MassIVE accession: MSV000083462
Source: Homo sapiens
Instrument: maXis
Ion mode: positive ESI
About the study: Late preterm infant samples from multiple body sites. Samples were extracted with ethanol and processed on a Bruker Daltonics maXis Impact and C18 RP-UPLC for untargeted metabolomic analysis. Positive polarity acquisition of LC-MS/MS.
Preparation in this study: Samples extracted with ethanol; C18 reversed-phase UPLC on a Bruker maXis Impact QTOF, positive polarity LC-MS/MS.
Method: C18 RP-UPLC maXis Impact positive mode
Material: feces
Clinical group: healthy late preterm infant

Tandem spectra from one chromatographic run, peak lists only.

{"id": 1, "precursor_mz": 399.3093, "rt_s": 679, "x": [115.9665, 116.9732, 133.9760, 147.1180, 352.6789, 353.1832, 399.3105], "rel_int": [13, 5, 5, 5, 6, 5, 100]}

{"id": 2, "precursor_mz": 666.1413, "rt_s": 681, "x": [117.0900, 157.1051, 389.2513, 409.2642, 438.2923, 439.2064, 440.2004, 447.2948, 467.3076, 495.2676, 496.2704, 505.3346, 525.3571, 551.3299, 552.3341, 553.3539, 563.3698, 607.3974, 608.3999, 621.4179, 663.4527, 664.4593], "rel_int": [14, 10, 25, 13, 14, 37, 13, 20, 13, 100, 32, 24, 14, 89, 37, 11, 11, 45, 22, 17, 20, 17]}

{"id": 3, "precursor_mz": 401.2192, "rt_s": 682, "x": [115.9647, 116.9722, 133.9780, 147.1189, 191.1459, 208.0405, 246.0915, 248.0730, 250.0634, 262.0504, 264.0998, 271.1085, 325.1530, 330.0362, 331.0372, 344.6660, 345.1673, 352.6807, 353.1825, 353.6808, 354.1795, 399.3103], "rel_int": [12, 14, 10, 21, 16, 7, 14, 23, 15, 7, 19, 13, 6, 7, 6, 15, 6, 73, 26, 33, 11, 100]}

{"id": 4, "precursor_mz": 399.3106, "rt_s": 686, "x": [115.9655, 116.9739, 133.9729, 399.3087], "rel_int": [13, 7, 3, 100]}

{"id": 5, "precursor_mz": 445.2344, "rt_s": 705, "x": [179.0659, 259.0371, 315.0953, 333.1063, 389.1694, 443.2477, 443.3359, 445.2335], "rel_int": [6, 13, 9, 5, 15, 6, 100, 33]}

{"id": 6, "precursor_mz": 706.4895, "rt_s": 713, "x": [309.2769, 313.2000, 365.0998, 365.1367, 366.1430, 380.2396, 409.2740, 438.2936, 447.2890, 467.3135, 467.8088, 496.3301, 505.3424, 525.3494, 554.3751, 563.3795, 621.4075, 679.4597, 706.4877], "rel_int": [3, 3, 4, 31, 5, 5, 6, 5, 4, 3, 3, 4, 5, 5, 4, 4, 3, 3, 100]}

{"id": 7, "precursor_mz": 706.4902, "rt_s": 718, "x": [117.0905, 157.1229, 186.1215, 273.1921, 331.2107, 365.1368, 366.1373, 380.2500, 389.2527, 409.2690, 409.7668, 438.2850, 447.2878, 467.3117, 496.3329, 496.8348, 505.3311, 526.3440, 563.3746, 621.4243, 679.4626, 706.4875], "rel_int": [3, 2, 3, 2, 3, 24, 4, 4, 4, 3, 4, 5, 3, 5, 3, 4, 4, 3, 3, 4, 3, 100]}
